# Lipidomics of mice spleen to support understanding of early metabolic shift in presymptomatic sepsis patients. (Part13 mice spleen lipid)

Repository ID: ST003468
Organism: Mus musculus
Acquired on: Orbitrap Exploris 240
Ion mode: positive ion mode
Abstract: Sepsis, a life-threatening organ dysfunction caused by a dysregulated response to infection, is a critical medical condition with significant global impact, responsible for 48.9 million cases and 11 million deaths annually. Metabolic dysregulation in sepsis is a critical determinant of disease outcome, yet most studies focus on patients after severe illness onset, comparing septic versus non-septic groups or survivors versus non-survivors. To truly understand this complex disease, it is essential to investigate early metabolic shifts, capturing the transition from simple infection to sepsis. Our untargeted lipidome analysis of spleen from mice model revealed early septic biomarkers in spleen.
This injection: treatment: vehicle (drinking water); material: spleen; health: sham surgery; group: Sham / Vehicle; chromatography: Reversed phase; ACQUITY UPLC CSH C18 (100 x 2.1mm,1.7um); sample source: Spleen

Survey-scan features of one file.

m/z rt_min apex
792.670 13.85 1.3e6
1243.167 13.85 7.6e5
1160.362 13.85 4.7e5
855.741 13.85 4.6e5
1105.315 13.85 3.9e5
1039.253 13.85 3.5e5
1263.191 13.85 3.4e5
894.634 13.85 3.3e5
1042.237 13.85 2.8e5
1202.225 13.85 2.7e5
1262.193 13.85 2.6e5
1277.204 13.85 2.2e5
722.528 13.86 1.8e6
789.684 13.86 1.0e6
1269.263 13.86 9.6e5
638.572 13.86 7.7e5
643.528 13.86 7.1e5
1323.328 13.86 5.3e5
628.552 13.86 4.3e5
1340.334 13.86 3.9e5
800.616 13.86 3.8e5
1322.327 13.86 3.7e5
684.203 13.86 3.6e5
857.752 13.86 2.8e5
659.502 13.86 2.5e5
951.805 13.86 2.3e5
1043.226 13.86 2.3e5
1445.383 13.87 1.3e6
1444.381 13.87 9.0e5
1054.222 13.87 7.2e5
766.655 13.87 5.6e5
822.624 13.87 5.3e5
955.757 13.87 2.6e5
274.274 13.87 2.5e5
1082.255 13.88 1.8e6
1068.239 13.88 5.5e5
1211.274 13.88 2.4e5
1327.315 13.88 2.3e5
698.255 13.89 2.1e6
705.689 13.89 1.4e6
684.570 13.90 2.7e6
808.619 13.90 9.8e5
827.700 13.90 7.9e5
691.673 13.90 4.9e5
642.580 13.91 1.9e6
1189.308 13.91 1.3e6
693.687 13.91 8.1e5
739.553 13.91 6.5e5
764.574 13.92 1.1e6
1366.258 13.92 1.0e6
1087.322 13.92 9.9e5
1117.335 13.92 9.9e5
1104.318 13.92 8.4e5
305.332 13.92 7.7e5
824.616 13.92 7.6e5
482.405 13.92 6.9e5
1221.492 13.94 2.6e6
1187.306 13.94 2.4e6
1185.308 13.94 2.3e6
1172.306 13.94 2.3e6
359.029 13.94 2.3e6
203.086 13.94 2.0e6
1247.357 13.94 1.9e6
1224.528 13.94 1.7e6
299.062 13.94 1.4e6
355.070 13.94 1.4e6
268.978 13.94 1.3e6
1310.196 13.94 1.3e6
1206.325 13.94 1.0e6
1141.208 13.94 9.1e5
227.448 13.94 8.4e5
1116.331 13.94 7.9e5
305.091 13.94 7.8e5
285.010 13.94 7.6e5
305.342 13.94 7.5e5
1179.296 13.94 7.4e5
556.442 13.94 6.7e5
429.089 13.94 6.6e5
388.255 13.94 6.4e5
1341.336 13.94 6.2e5
305.591 13.94 6.1e5
305.841 13.94 5.8e5
1162.284 13.95 1.1e6
823.666 13.95 9.4e5
1236.360 13.95 7.4e5
1285.275 13.95 6.8e5
415.037 13.95 5.9e5
1235.359 13.95 5.7e5
1157.183 13.95 5.5e5
225.043 13.95 4.4e5
830.606 13.95 4.2e5
295.957 13.95 3.0e5
1082.375 13.97 2.1e6
1446.258 13.97 1.0e6
963.251 13.97 9.6e5
1265.209 13.97 9.5e5
936.306 13.97 8.0e5
856.681 13.97 6.6e5
849.579 13.97 6.3e5
1264.208 13.97 6.1e5
